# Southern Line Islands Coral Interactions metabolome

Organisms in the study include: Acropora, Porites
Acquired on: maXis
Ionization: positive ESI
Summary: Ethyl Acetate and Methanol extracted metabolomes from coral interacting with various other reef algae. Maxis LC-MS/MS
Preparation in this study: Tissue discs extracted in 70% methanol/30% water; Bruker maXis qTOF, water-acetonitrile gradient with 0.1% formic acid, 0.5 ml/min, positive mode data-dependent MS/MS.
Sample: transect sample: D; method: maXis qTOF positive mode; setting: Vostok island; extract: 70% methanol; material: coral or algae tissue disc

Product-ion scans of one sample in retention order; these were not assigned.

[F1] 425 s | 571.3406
Tall (> 50 %): 301.140; 293.170
Medium (10–50 %): 302.141; 294.173
Short (≤ 10 %): 569.340; 460.308; 378.323; 294.987; 292.197; 249.148; 247.212; 215.135; 145.065; 74.968

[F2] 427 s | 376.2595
Tall (> 50 %): 317.144; 300.103; 300.078; 293.157; 229.038; 224.211; 193.081; 175.111; 164.091; 163.040; 159.117; 136.112; 125.057; 94.896

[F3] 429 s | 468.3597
Tall (> 50 %): 465.307; 399.005; 294.318; 286.305; 173.018
Medium (10–50 %): 466.296; 399.114; 264.118; 197.012; 171.102; 149.023; 147.040; 142.025; 118.078

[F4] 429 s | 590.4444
Tall (> 50 %): 319.168; 301.145
Medium (10–50 %): 543.391; 428.915; 349.297; 333.226; 324.154; 321.199; 293.171; 290.217; 284.333; 261.042; 166.954; 137.105

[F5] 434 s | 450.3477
Tall (> 50 %): 433.322; 432.322
Medium (10–50 %): 434.342; 405.225; 388.181; 377.297; 376.296; 358.279; 280.298; 276.107; 182.060; 179.073; 165.026; 164.046

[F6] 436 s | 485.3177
Tall (> 50 %): 445.268
Medium (10–50 %): 446.270
Short (≤ 10 %): 427.257; 176.992

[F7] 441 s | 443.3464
Tall (> 50 %): 387.214; 352.018; 287.875; 203.177; 165.088; 131.864; 104.106; 84.893
Medium (10–50 %): 441.241; 440.105; 306.059; 193.084; 144.107; 109.106

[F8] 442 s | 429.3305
Tall (> 50 %): 371.214; 367.202; 315.190; 302.058; 301.117; 270.949; 218.029; 197.023; 195.935; 180.954; 145.108; 141.072; 125.069; 109.098

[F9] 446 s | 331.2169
Tall (> 50 %): 329.183; 315.161; 292.679; 239.151; 237.071; 217.034; 201.142; 195.080; 192.960; 171.107; 153.088; 148.962; 128.990; 125.095

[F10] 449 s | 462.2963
Tall (> 50 %): 460.265; 459.305; 403.266; 401.246; 400.245; 379.168; 290.139; 248.125; 230.117; 208.133; 202.118
Medium (10–50 %): 343.134; 287.001; 113.058

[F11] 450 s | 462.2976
Tall (> 50 %): 462.291; 460.268; 350.156; 249.131; 248.126; 181.120
Medium (10–50 %): 400.250; 291.141; 261.106; 226.139; 221.122; 208.135; 202.123; 182.053

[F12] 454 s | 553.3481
Tall (> 50 %): 553.346; 551.352; 529.359; 339.215; 327.240; 325.190; 275.169; 269.094; 235.145; 216.146; 211.146; 193.136; 189.053; 177.084

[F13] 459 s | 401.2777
Tall (> 50 %): 399.311
Medium (10–50 %): 401.275; 343.168; 342.173; 341.176; 317.183; 286.307; 231.100; 167.080; 162.946; 156.967; 137.105; 137.059; 132.104

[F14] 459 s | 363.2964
Tall (> 50 %): 335.201; 215.164; 194.124; 165.028; 148.110
Medium (10–50 %): 361.242; 318.212; 251.098; 228.136; 176.107; 168.103; 159.132; 131.065; 123.074

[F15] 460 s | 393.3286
Tall (> 50 %): 262.181
Medium (10–50 %): 285.170; 276.192; 275.099; 263.189; 247.948; 193.081; 167.085; 166.088; 155.060; 149.026; 129.038; 121.022; 115.076

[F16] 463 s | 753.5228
Tall (> 50 %): 389.245; 388.246
Medium (10–50 %): 501.168; 428.177; 392.309; 390.251; 387.123; 386.273; 341.176; 276.183; 212.126; 207.169; 198.117; 164.923

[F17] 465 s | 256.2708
Tall (> 50 %): 248.079; 235.123; 219.090; 172.103; 171.096; 144.095; 139.013; 137.099; 136.984; 130.930; 124.991; 123.115; 118.979; 102.089

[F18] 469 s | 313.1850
Tall (> 50 %): 161.096
Medium (10–50 %): 222.112; 195.125; 177.052; 162.094; 161.134; 147.112; 141.089; 136.050; 135.060; 135.041; 121.103; 107.084; 75.971

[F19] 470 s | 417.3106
Tall (> 50 %): 415.255; 366.310; 305.154; 295.192; 271.135; 231.118; 217.017; 202.091; 109.098
Medium (10–50 %): 313.207; 309.204; 285.217; 263.126; 139.115

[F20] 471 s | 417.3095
Tall (> 50 %): 415.168; 388.185; 332.217; 318.116; 303.235; 293.186; 263.156; 253.178; 199.968; 172.935; 165.100; 161.096; 136.119; 135.007

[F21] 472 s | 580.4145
Tall (> 50 %): 174.113
Medium (10–50 %): 577.416; 532.390; 532.317; 517.451; 459.281; 369.176; 314.872; 293.165; 254.077; 253.159; 251.080; 175.114; 137.137

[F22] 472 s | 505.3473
Tall (> 50 %): 503.375; 503.325; 503.267; 502.313; 447.291; 291.157; 249.187; 249.114; 193.079
Medium (10–50 %): 378.195; 275.129; 240.122; 219.003; 179.075

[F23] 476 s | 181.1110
Tall (> 50 %): 155.837; 133.063
Medium (10–50 %): 168.994; 161.062; 144.993; 141.955; 124.989; 121.107; 120.074; 118.041; 106.071; 105.069; 104.998; 96.003

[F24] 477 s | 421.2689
Tall (> 50 %): 309.132; 153.052
Medium (10–50 %): 419.307; 419.274; 401.306; 361.230; 333.234; 333.206; 310.123; 227.120; 194.089; 171.064; 137.138; 125.063

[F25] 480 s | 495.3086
Tall (> 50 %): 493.282; 383.168; 381.155; 236.127; 201.074; 185.082; 167.069
Medium (10–50 %): 433.262; 337.262; 281.137; 163.061; 159.122; 139.074; 137.056

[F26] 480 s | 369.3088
Tall (> 50 %): 346.229; 337.218; 328.219; 327.224; 321.220; 311.186; 295.152; 281.155; 236.069; 231.140; 182.081; 169.117; 167.037; 133.094

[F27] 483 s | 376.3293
Tall (> 50 %): 376.328
Medium (10–50 %): 361.204; 360.187; 343.195; 317.162; 301.173; 207.138; 194.092; 193.085; 151.039; 151.010; 131.085; 123.045; 107.082

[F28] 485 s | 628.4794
Tall (> 50 %): 343.194
Medium (10–50 %): 403.288; 362.214; 361.203; 347.192; 344.199; 328.219; 327.217; 324.213; 305.248; 221.151; 186.125; 163.147; 135.079

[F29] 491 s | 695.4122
Tall (> 50 %): 510.987; 437.968; 379.884; 369.206; 348.188; 339.159; 336.200; 335.218; 113.058
Medium (10–50 %): 582.164; 484.676; 403.272; 234.141; 214.915

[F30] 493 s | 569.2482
Tall (> 50 %): 504.326; 451.261; 316.187; 303.138; 281.146; 280.141; 235.154; 234.152; 233.106; 197.160; 165.164; 158.968; 147.119; 131.083
